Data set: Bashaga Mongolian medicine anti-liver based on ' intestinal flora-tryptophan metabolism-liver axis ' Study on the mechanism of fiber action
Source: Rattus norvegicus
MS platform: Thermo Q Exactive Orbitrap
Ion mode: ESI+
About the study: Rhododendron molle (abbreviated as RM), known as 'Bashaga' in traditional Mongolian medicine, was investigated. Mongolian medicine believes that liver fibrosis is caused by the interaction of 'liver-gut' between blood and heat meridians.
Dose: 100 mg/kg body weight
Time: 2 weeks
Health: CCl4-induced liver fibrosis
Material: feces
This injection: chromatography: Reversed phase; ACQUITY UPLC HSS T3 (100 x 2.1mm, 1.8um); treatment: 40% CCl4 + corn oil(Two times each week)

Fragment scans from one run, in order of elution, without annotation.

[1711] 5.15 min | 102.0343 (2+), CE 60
56.966 100
58.066 46
58.505 5
60.045 9
61.040 9
67.511 27
74.097 6
76.516 21
79.019 20
85.521 4
88.024 20

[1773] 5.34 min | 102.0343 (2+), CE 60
56.966 100
58.066 54
58.505 5
60.045 12
61.040 11
61.049 4
67.511 29
74.061 3
74.097 7
76.516 20
79.019 21
88.024 23
92.304 3

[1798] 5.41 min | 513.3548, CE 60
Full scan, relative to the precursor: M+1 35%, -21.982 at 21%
70.066 4
79.054 5
91.055 11
93.070 3
95.086 4
105.070 4
211.117 3
513.356 100

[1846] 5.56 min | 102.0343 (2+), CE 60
56.966 100
58.066 44
58.505 5
60.045 11
61.040 11
61.049 4
67.511 26
74.097 6
76.516 25
79.019 18
88.024 19

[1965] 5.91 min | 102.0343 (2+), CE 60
56.966 100
58.066 59
58.505 5
60.045 13
61.040 14
61.049 4
67.511 28
74.061 4
74.097 7
76.516 24
79.018 23
88.024 16

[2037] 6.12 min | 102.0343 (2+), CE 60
56.050 3
56.966 100
58.066 62
58.505 6
60.045 15
61.040 15
61.049 4
67.511 24
74.061 5
74.097 11
76.516 24
79.019 19
88.024 20

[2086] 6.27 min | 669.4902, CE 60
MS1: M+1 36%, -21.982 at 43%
66.944 1
162.094 1
180.102 1
210.236 1
288.348 1
306.039 1
355.245 1
361.250 1
536.162 1
567.048 1
669.490 100

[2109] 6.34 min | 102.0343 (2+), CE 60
56.050 5
56.966 100
58.066 70
58.505 5
60.045 16
61.040 16
61.049 4
67.511 28
74.061 5
74.097 9
76.516 26
79.019 19
88.024 20
92.304 4

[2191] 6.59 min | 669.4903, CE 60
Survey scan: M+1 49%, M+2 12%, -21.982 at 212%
75.074 7
146.847 7
348.250 9
669.490 100

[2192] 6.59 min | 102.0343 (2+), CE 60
56.050 4
56.966 100
58.066 82
58.505 5
60.045 15
61.040 18
61.049 6
67.511 27
74.061 6
74.097 13
76.516 23
79.018 19
84.081 3
88.024 18

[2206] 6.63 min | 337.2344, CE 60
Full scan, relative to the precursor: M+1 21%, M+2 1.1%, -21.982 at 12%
63.078 5
67.055 5
73.993 5
79.055 5
81.070 9
91.055 8
95.086 6
107.086 5
128.063 6
145.101 6
244.876 6
263.842 6
337.234 100

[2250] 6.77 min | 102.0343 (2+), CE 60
56.966 100
58.066 100
60.045 17
61.040 16
67.511 26
74.061 6
74.097 16
76.516 25
79.019 17
88.024 24

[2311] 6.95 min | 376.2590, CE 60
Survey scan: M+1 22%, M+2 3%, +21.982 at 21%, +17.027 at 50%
57.071 100
125.071 10
126.055 4
209.128 11
275.174 4
293.186 4
302.187 9
376.258 91

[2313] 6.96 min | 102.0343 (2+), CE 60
56.050 4
56.966 100
58.066 96
58.505 5
60.045 19
61.040 21
61.049 6
67.511 30
74.061 6
74.097 12
76.516 24
79.019 17
88.024 23

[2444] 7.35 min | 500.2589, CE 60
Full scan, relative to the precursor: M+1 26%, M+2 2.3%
107.967 100
415.281 20
437.265 9

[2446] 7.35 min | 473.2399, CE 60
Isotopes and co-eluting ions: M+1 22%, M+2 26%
80.949 100
437.263 11

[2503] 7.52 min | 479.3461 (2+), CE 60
67.055 9
71.086 62
85.102 39
87.045 19
89.060 100
91.055 61
92.305 29
93.070 45
95.050 36
105.070 10
119.086 9
121.065 80
133.086 42
165.091 15

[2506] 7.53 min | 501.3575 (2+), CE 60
71.086 49
73.029 11
85.102 21
87.044 41
89.060 100
91.055 46
92.303 22
93.070 25
95.050 35
103.055 13
121.065 64
133.086 35
177.111 11
501.356 31

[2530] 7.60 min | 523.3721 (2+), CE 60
85.102 29
87.045 26
89.060 100
91.055 60
92.302 15
92.307 14
93.070 46
95.049 35
105.070 16
120.081 96
121.065 45
121.084 15
133.086 43
166.086 15

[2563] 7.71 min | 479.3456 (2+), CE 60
71.086 91
73.029 14
81.071 19
85.102 48
87.045 21
89.060 100
91.055 83
92.306 32
93.070 56
95.049 51
103.055 14
121.065 96
133.086 46
165.091 19

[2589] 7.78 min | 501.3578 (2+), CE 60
71.086 58
81.070 11
85.102 30
87.045 46
89.060 100
91.055 50
92.303 14
93.070 37
95.050 33
105.070 13
121.065 66
133.086 39
165.091 15
501.357 50

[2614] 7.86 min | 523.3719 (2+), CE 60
73.029 16
79.055 13
85.102 36
87.045 17
89.060 100
91.055 66
92.301 14
92.306 30
93.070 46
95.050 43
105.070 11
121.065 77
133.086 64
495.839 13

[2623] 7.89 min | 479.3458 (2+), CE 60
67.055 13
71.086 72
79.055 13
81.071 13
85.102 41
87.044 24
89.060 100
91.055 54
93.070 45
95.049 37
121.065 63
133.086 39
339.289 28
397.329 12

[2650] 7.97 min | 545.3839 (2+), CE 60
85.102 13
87.045 43
89.060 100
91.055 51
92.307 41
93.070 37
95.050 12
101.509 11
103.055 19
105.070 18
117.070 14
121.065 62
133.086 57
146.096 11

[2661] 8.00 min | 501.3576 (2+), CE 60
71.086 53
73.029 11
85.102 28
87.045 35
89.060 100
91.055 38
92.303 12
93.070 24
95.050 35
103.055 11
121.065 55
133.086 34
177.113 8
501.357 52

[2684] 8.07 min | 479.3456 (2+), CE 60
69.071 10
71.086 58
85.102 42
87.044 13
89.060 100
91.055 49
92.304 34
93.070 39
95.050 38
95.086 10
103.055 9
121.065 82
133.086 34
165.091 14

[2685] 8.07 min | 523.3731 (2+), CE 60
73.029 21
85.102 29
86.097 57
87.044 30
89.060 99
91.055 37
93.070 19
95.050 27
98.985 33
121.065 51
125.000 65
133.086 34
184.073 100
185.077 25

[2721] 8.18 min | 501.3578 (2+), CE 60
71.086 51
73.029 25
85.102 26
87.045 25
89.060 100
91.055 51
92.305 9
93.071 30
95.050 36
103.054 8
121.065 71
133.086 59
165.091 24
501.355 31

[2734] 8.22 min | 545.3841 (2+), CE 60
85.102 14
87.045 39
89.060 100
91.055 55
92.304 38
93.071 41
95.050 33
121.065 49
133.086 38
165.091 12
177.112 11
289.253 9
335.081 9
1025.215 9

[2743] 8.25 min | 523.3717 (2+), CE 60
73.029 27
85.102 33
86.097 64
87.045 29
89.060 100
91.055 59
93.070 33
95.050 29
98.984 33
104.107 64
121.065 63
125.000 52
133.086 49
184.073 67
